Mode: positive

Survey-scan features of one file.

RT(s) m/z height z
592 153.127 3.8e1 -
593 135.927 2.6e1 -
593 174.952 2.3e1 -
593 142.990 3.6e1 -
594 318.292 5.0e1 -
594 176.953 2.5e1 -
596 149.023 4.1e1 -
596 621.271 2.3e1 -
597 101.070 4.3e1 -
597 353.199 2.5e1 -
598 156.988 3.2e1 -
598 106.904 2.3e1 -
599 116.966 2.3e1 -
599 135.970 2.8e1 -
600 199.168 3.9e1 -
600 116.960 3.0e1 -
600 144.975 2.5e1 -
601 353.204 5.7e1 -
601 210.189 2.5e1 -
601 111.117 6.0e1 -
601 154.965 5.8e1 -
602 191.176 9.3e1 -
602 135.115 6.5e1 -
602 415.204 4.4e1 -
602 135.926 2.4e1 -
603 254.211 3.9e1 -
603 102.127 2.7e1 -
603 149.931 7.9e1 -
603 141.958 3.7e1 -
604 621.259 2.3e1 -
604 309.181 2.4e1 -
605 106.907 2.7e1 -
605 135.969 2.3e1 -
605 182.959 7.0e1 -
605 158.960 4.1e1 -
605 187.923 2.5e1 -
606 346.289 3.4e1 -
606 185.921 2.8e1 -
606 140.950 6.0e1 -
606 178.990 3.5e1 -
606 391.274 2.3e1 -
607 113.012 2.8e1 -
607 102.504 3.4e1 -
608 353.202 5.9e1 -
608 338.235 3.1e1 -
608 108.514 2.9e1 -
609 141.982 3.7e1 -
609 102.092 2.4e1 -
609 147.932 1.0e2 -
609 141.954 4.1e1 -
609 415.204 4.1e1 -
609 158.964 3.8e1 -
609 199.162 3.7e1 -
610 316.313 5.4e1 -
610 116.962 2.7e1 -
611 346.287 3.7e1 1
612 415.198 4.3e1 -
612 178.985 3.0e1 -
612 518.316 5.2e1 -
612 476.268 4.7e1 -
612 297.085 3.1e1 -
612 174.954 2.6e1 -
613 114.955 3.4e1 -
613 176.953 2.4e1 -
614 149.933 8.7e1 -
614 142.986 5.0e1 -
614 140.994 8.3e1 -
614 141.982 4.7e1 -
615 181.119 7.6e1 -
615 415.208 3.7e1 -
616 213.144 7.7e1 1
616 254.215 3.3e1 -
616 297.238 2.3e1 -
617 284.904 2.4e1 -
617 209.187 5.5e1 -
617 293.203 4.5e1 -
618 149.930 8.7e1 -
618 243.880 7.2e1 1
619 354.282 3.7e1 -
619 359.231 2.4e1 -
619 111.115 4.7e1 -
620 187.923 3.0e1 -
620 141.953 3.0e1 -
620 275.197 2.4e1 -
620 349.118 3.2e1 -
620 294.210 2.3e1 -
621 349.126 3.7e1 -
621 102.505 2.9e1 -
622 354.273 3.0e1 -
622 254.216 2.3e1 -
623 186.975 6.0e1 1
623 124.962 2.5e1 -
623 293.207 7.2e1 -
623 316.315 6.2e1 -
623 245.879 3.9e1 -
623 158.964 3.2e1 -
624 140.987 1.0e2 -
625 114.957 3.4e1 -
625 187.921 2.9e1 -
625 108.515 2.6e1 -
626 174.953 2.4e1 -
626 112.515 4.6e1 -
626 113.014 3.4e1 -
626 156.987 2.6e1 -
626 102.127 2.3e1 -
627 178.987 3.8e1 -
627 188.970 2.4e1 -
627 359.237 2.7e1 -
628 518.317 9.7e1 1
628 100.957 3.7e1 -
629 133.974 5.4e1 -
629 119.957 3.1e1 -
629 106.907 2.3e1 -
629 476.267 5.3e1 -
629 149.024 4.7e1 -
631 359.231 3.2e1 -
631 153.959 2.7e1 -
631 113.017 2.7e1 -
631 156.991 2.5e1 -
632 140.994 6.9e1 -
632 397.369 3.1e1 -
633 243.882 7.2e1 -
634 178.989 3.5e1 -
634 359.236 2.5e1 -
635 140.949 6.3e1 -
635 476.272 4.3e1 1
636 141.955 4.3e1 -
636 349.129 3.0e1 -
636 187.923 2.9e1 -
637 140.992 8.6e1 -
637 213.147 5.5e1 -
638 293.203 5.4e1 -
638 297.078 4.0e1 -
638 245.877 3.5e1 -
638 397.374 3.5e1 -
639 223.983 2.8e1 -
640 243.879 8.8e1 -
640 141.983 4.1e1 -
641 354.281 2.5e1 -
641 174.954 2.5e1 -
641 188.969 2.3e1 -
642 391.279 2.7e1 -
643 245.879 3.7e1 -
643 178.986 2.9e1 -
644 100.956 3.3e1 -
644 116.962 2.8e1 -
645 178.990 3.4e1 -
646 186.977 6.6e1 -
647 293.207 5.5e1 -
647 125.964 3.8e1 -
648 116.966 3.2e1 -
649 133.929 3.1e1 -
649 102.126 2.9e1 -
649 140.949 4.3e1 -
649 111.519 4.0e1 -
649 106.905 2.7e1 -
649 133.932 2.7e1 -
650 245.875 3.8e1 -
650 284.907 2.6e1 -
651 174.955 2.7e1 -
651 313.902 2.4e1 -
652 100.960 3.8e1 -
653 158.961 3.1e1 -
654 518.320 4.1e1 -
654 391.272 2.6e1 -
654 140.952 5.8e1 -
654 479.286 2.8e1 -
655 284.904 2.9e1 -
655 186.978 6.7e1 1
655 100.956 3.8e1 -
656 141.956 3.4e1 -
656 135.970 2.8e1 -
657 397.375 7.1e1 -
658 108.906 2.9e1 -
659 456.665 4.4e1 2
659 200.199 2.9e1 -
659 187.924 2.7e1 -
659 156.988 2.7e1 -
660 245.876 4.5e1 -
660 521.338 2.9e1 -
661 142.986 4.2e1 -
661 174.958 2.5e1 -
661 142.990 4.1e1 -
661 141.983 3.2e1 -
662 154.965 5.6e1 -
662 133.973 4.6e1 -
662 297.082 2.3e1 -
662 112.515 3.7e1 -
662 200.196 3.3e1 -
663 456.672 4.5e1 2
663 156.990 2.4e1 -
664 100.959 4.0e1 -
665 108.904 2.6e1 -
665 140.993 9.4e1 -
666 284.910 2.6e1 -
666 187.921 2.4e1 -
667 133.930 2.9e1 -
667 456.664 3.7e1 -
669 149.022 5.3e1 -
669 158.959 2.8e1 -
